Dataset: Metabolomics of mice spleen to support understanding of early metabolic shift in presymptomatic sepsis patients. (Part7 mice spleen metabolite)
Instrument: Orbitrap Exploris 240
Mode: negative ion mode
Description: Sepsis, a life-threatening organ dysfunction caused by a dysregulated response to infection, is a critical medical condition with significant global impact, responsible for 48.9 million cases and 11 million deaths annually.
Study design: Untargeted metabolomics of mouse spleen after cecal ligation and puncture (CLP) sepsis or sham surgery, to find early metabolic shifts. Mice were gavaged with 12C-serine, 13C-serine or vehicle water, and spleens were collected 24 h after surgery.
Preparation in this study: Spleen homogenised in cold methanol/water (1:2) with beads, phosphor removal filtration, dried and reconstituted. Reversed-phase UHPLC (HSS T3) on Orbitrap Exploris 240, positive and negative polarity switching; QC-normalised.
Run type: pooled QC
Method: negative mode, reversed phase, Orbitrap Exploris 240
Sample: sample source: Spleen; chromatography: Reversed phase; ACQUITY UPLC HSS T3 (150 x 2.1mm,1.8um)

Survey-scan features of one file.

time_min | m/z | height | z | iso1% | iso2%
4.53 | 343.994 | 9.6e4 | - | - | -
4.53 | 376.003 | 8.2e4 | - | - | -
4.53 | 329.220 | 7.9e4 | - | - | -
4.53 | 260.125 | 7.8e4 | - | - | -
4.54 | 103.040 | 5.0e5 | - | - | -
4.54 | 227.905 | 4.3e5 | - | - | -
4.54 | 162.839 | 3.5e5 | - | - | -
4.54 | 160.842 | 3.3e5 | - | - | -
4.54 | 229.902 | 2.9e5 | - | - | -
4.54 | 134.865 | 2.0e5 | - | - | -
4.54 | 247.094 | 1.6e5 | - | - | -
4.54 | 203.973 | 1.4e5 | - | - | -
4.54 | 219.009 | 1.4e5 | - | - | -
4.54 | 193.944 | 1.3e5 | - | - | -
4.54 | 155.874 | 1.3e5 | - | - | -
4.54 | 170.871 | 1.2e5 | - | - | -
4.54 | 128.878 | 1.1e5 | - | - | -
4.54 | 157.872 | 9.6e4 | - | - | -
4.54 | 259.999 | 9.4e4 | - | - | -
4.54 | 183.848 | 9.3e4 | - | - | -
4.54 | 172.868 | 8.9e4 | - | - | -
4.54 | 192.936 | 8.4e4 | - | - | -
4.54 | 136.863 | 8.3e4 | - | - | -
4.54 | 238.858 | 7.2e4 | - | - | -
4.54 | 260.940 | 6.9e4 | - | - | -
4.54 | 240.855 | 6.3e4 | - | - | -
4.54 | 250.911 | 5.8e4 | - | - | -
4.55 | 215.868 | 2.4e5 | - | - | -
4.55 | 125.873 | 2.1e5 | - | - | -
4.55 | 456.221 | 2.0e5 | 1 | 20 | -
4.55 | 373.209 | 1.8e5 | - | - | -
4.55 | 244.130 | 1.4e5 | - | - | -
4.55 | 127.870 | 1.4e5 | - | - | -
4.55 | 217.866 | 1.4e5 | - | - | -
4.55 | 387.225 | 1.2e5 | - | - | -
4.55 | 197.902 | 1.1e5 | - | - | -
4.55 | 219.845 | 9.7e4 | - | - | -
4.55 | 185.845 | 6.1e4 | - | - | -
4.55 | 205.840 | 5.6e4 | - | - | -
4.57 | 135.902 | 4.6e5 | - | - | -
4.57 | 429.247 | 3.7e5 | 1 | 20 | -
4.57 | 137.899 | 1.5e5 | - | - | -
4.57 | 248.925 | 1.4e5 | - | - | -
4.57 | 229.874 | 1.4e5 | - | - | -
4.57 | 250.922 | 1.2e5 | - | - | -
4.58 | 296.956 | 3.4e5 | - | - | -
4.58 | 108.020 | 2.7e5 | - | - | -
4.58 | 313.959 | 2.2e5 | - | - | -
4.58 | 286.141 | 1.9e5 | - | - | -
4.58 | 152.023 | 1.8e5 | - | - | -
4.58 | 239.903 | 1.5e5 | - | - | -
4.58 | 700.383 | 1.3e5 | 2 | 62 | -
4.58 | 286.928 | 1.2e5 | - | - | -
4.58 | 276.899 | 9.8e4 | - | - | -
4.58 | 344.031 | 9.3e4 | - | - | -
4.58 | 303.930 | 8.6e4 | - | - | -
4.58 | 134.988 | 8.5e4 | - | - | -
4.58 | 337.960 | 8.4e4 | - | - | -
4.58 | 250.951 | 8.3e4 | - | - | -
4.58 | 396.881 | 6.2e4 | - | - | -
4.59 | 414.284 | 1.7e5 | - | - | -
4.60 | 288.120 | 1.8e5 | - | - | -
4.60 | 362.051 | 1.3e5 | - | - | -
4.61 | 308.125 | 4.6e5 | - | - | -
4.61 | 502.216 | 3.1e5 | - | - | -
4.61 | 230.115 | 8.2e4 | - | - | -
4.61 | 395.019 | 6.3e4 | - | - | -
4.61 | 358.070 | 6.0e4 | - | - | -
4.62 | 342.987 | 4.7e5 | - | - | -
4.62 | 187.109 | 4.4e5 | - | - | -
4.62 | 540.044 | 2.8e5 | - | - | -
4.62 | 111.020 | 2.7e5 | - | - | -
4.62 | 302.045 | 2.6e5 | 1 | 13 | -
4.62 | 383.990 | 2.2e5 | 1 | 26 | -
4.62 | 407.052 | 2.0e5 | 1 | 17 | -
4.62 | 331.060 | 1.2e5 | - | - | -
4.62 | 244.059 | 1.0e5 | - | - | -
4.62 | 376.057 | 1.0e5 | - | - | -
4.62 | 356.000 | 1.0e5 | - | - | -
4.62 | 459.257 | 9.9e4 | - | - | -
4.62 | 386.241 | 6.9e4 | - | - | -
4.62 | 333.094 | 6.3e4 | - | - | -
4.62 | 153.030 | 6.1e4 | - | - | -
4.62 | 201.071 | 6.0e4 | - | - | -
4.62 | 247.094 | 5.6e4 | - | - | -
4.63 | 359.031 | 3.0e5 | - | - | -
4.63 | 488.917 | 1.4e5 | - | - | -
4.63 | 576.021 | 1.4e5 | - | - | -
4.63 | 338.183 | 1.3e5 | - | - | -
4.63 | 580.130 | 1.0e5 | - | - | -
4.63 | 110.025 | 9.7e4 | - | - | -
4.63 | 405.901 | 9.5e4 | - | - | -
4.63 | 403.904 | 8.7e4 | - | - | -
4.63 | 357.997 | 7.7e4 | - | - | -
4.63 | 152.035 | 7.7e4 | - | - | -
4.63 | 331.036 | 7.0e4 | - | - | -
4.63 | 332.959 | 7.0e4 | - | - | -
4.63 | 371.921 | 6.9e4 | - | - | -
4.64 | 275.089 | 4.4e5 | 1 | 13 | -
4.64 | 347.110 | 1.7e5 | - | - | -
4.64 | 359.109 | 1.3e5 | - | - | -
4.64 | 187.072 | 6.0e4 | - | - | -
4.65 | 103.040 | 2.7e5 | - | - | -
4.65 | 364.003 | 1.5e5 | - | - | -
4.65 | 353.975 | 1.2e5 | - | - | -
4.65 | 343.946 | 6.8e4 | - | - | -
4.66 | 757.914 | 1.5e5 | 2 | 92 | -
4.66 | 115.040 | 7.1e4 | - | - | -
4.67 | 344.031 | 2.6e5 | - | - | -
4.67 | 345.039 | 1.6e5 | - | - | -
4.67 | 334.003 | 1.3e5 | - | - | -
4.67 | 201.124 | 1.1e5 | - | - | -
4.67 | 436.093 | 9.8e4 | - | - | -
4.67 | 369.979 | 9.1e4 | - | - | -
4.67 | 130.087 | 7.8e4 | - | - | -
4.67 | 347.039 | 6.3e4 | - | - | -
4.69 | 259.094 | 5.0e5 | - | - | -
4.69 | 302.136 | 2.2e5 | - | - | -
4.69 | 274.141 | 1.1e5 | - | - | -
4.69 | 902.434 | 1.0e5 | - | - | -
4.69 | 162.023 | 9.7e4 | - | - | -
4.69 | 260.940 | 8.9e4 | - | - | -
4.69 | 286.888 | 8.1e4 | - | - | -
4.70 | 403.068 | 3.1e5 | - | - | -
4.70 | 372.139 | 2.4e5 | - | - | -
4.70 | 393.039 | 2.3e5 | - | - | -
4.70 | 383.011 | 1.4e5 | 1 | 39 | -
4.70 | 358.071 | 1.4e5 | - | - | -
4.70 | 250.911 | 7.4e4 | - | - | -
4.71 | 102.949 | 3.7e5 | - | - | -
4.71 | 315.168 | 1.5e5 | - | - | -
4.71 | 332.147 | 1.2e5 | - | - | -
4.72 | 419.990 | 3.4e5 | 1 | 16 | -
4.72 | 263.071 | 3.3e5 | - | - | -
4.72 | 245.060 | 3.2e5 | - | - | -
4.72 | 464.988 | 2.2e5 | - | - | -
4.72 | 404.205 | 2.0e5 | 1 | 19 | -
4.72 | 565.921 | 1.4e5 | - | - | -
4.72 | 454.959 | 1.3e5 | - | - | -
4.72 | 816.436 | 1.2e5 | 2 | 85 | -
4.72 | 444.930 | 1.1e5 | - | - | -
4.72 | 415.145 | 9.7e4 | - | - | -
4.72 | 337.128 | 8.8e4 | - | - | -
4.72 | 388.053 | 7.8e4 | - | - | -
4.72 | 409.961 | 7.2e4 | - | - | -
4.72 | 851.950 | 6.2e4 | - | - | -
4.73 | 125.873 | 1.6e5 | - | - | -
4.73 | 247.962 | 9.5e4 | - | - | -
4.73 | 237.934 | 7.7e4 | - | - | -
4.73 | 357.225 | 6.9e4 | - | - | -
4.74 | 161.046 | 2.9e5 | - | - | -
4.74 | 403.105 | 1.1e5 | - | - | -
4.74 | 304.152 | 1.0e5 | - | - | -
4.74 | 666.231 | 1.0e5 | - | - | -
4.74 | 92.920 | 7.2e4 | - | - | -
4.75 | 486.219 | 4.4e5 | 1 | 19 | -
4.75 | 201.088 | 3.7e5 | 1 | 10 | -
4.75 | 437.089 | 2.8e5 | 1 | 16 | -
4.75 | 435.221 | 2.8e5 | - | - | -
4.75 | 372.225 | 2.5e5 | - | - | -
4.75 | 381.139 | 2.4e5 | - | - | -
4.75 | 418.231 | 2.1e5 | 1 | 19 | -
4.75 | 213.124 | 1.9e5 | - | - | -
4.75 | 340.199 | 1.8e5 | - | - | -
4.75 | 427.060 | 1.7e5 | 1 | 16 | 27
4.75 | 261.109 | 1.3e5 | - | - | -
4.75 | 217.083 | 7.8e4 | - | - | -
4.76 | 516.189 | 4.9e5 | - | - | -
4.76 | 345.128 | 3.1e5 | - | - | -
4.76 | 235.120 | 2.4e5 | - | - | -
4.76 | 331.060 | 2.3e5 | - | - | -
4.76 | 303.123 | 2.0e5 | - | - | -
4.76 | 330.052 | 1.8e5 | - | - | -
4.76 | 392.092 | 1.6e5 | 1 | 20 | 23
4.76 | 267.146 | 1.6e5 | - | - | -
4.76 | 348.008 | 1.4e5 | - | - | -
4.76 | 320.023 | 1.3e5 | - | - | -
4.76 | 333.060 | 1.3e5 | - | - | -
4.76 | 347.104 | 1.3e5 | - | - | -
4.76 | 257.132 | 1.3e5 | - | - | -
4.76 | 337.980 | 1.2e5 | - | - | -
4.76 | 359.994 | 8.9e4 | - | - | -
4.76 | 374.062 | 7.7e4 | - | - | -
4.76 | 417.032 | 6.0e4 | - | - | -
4.76 | 434.016 | 5.7e4 | - | - | -
4.77 | 603.338 | 2.8e5 | 1 | 31 | -
4.77 | 321.031 | 2.0e5 | - | - | -
4.77 | 316.152 | 9.2e4 | - | - | -
4.77 | 364.033 | 8.3e4 | - | - | -
4.77 | 323.028 | 7.5e4 | - | - | -
4.77 | 379.006 | 7.3e4 | - | - | -
4.77 | 444.045 | 5.9e4 | - | - | -
4.78 | 187.861 | 1.2e5 | - | - | -
4.78 | 346.056 | 1.2e5 | - | - | -
4.78 | 497.177 | 1.0e5 | - | - | -
4.78 | 485.237 | 9.3e4 | - | - | -
4.78 | 197.890 | 6.4e4 | - | - | -
4.80 | 132.868 | 2.8e5 | - | - | -
4.80 | 134.865 | 2.1e5 | - | - | -
4.80 | 349.868 | 7.5e4 | 1 | 18 | -
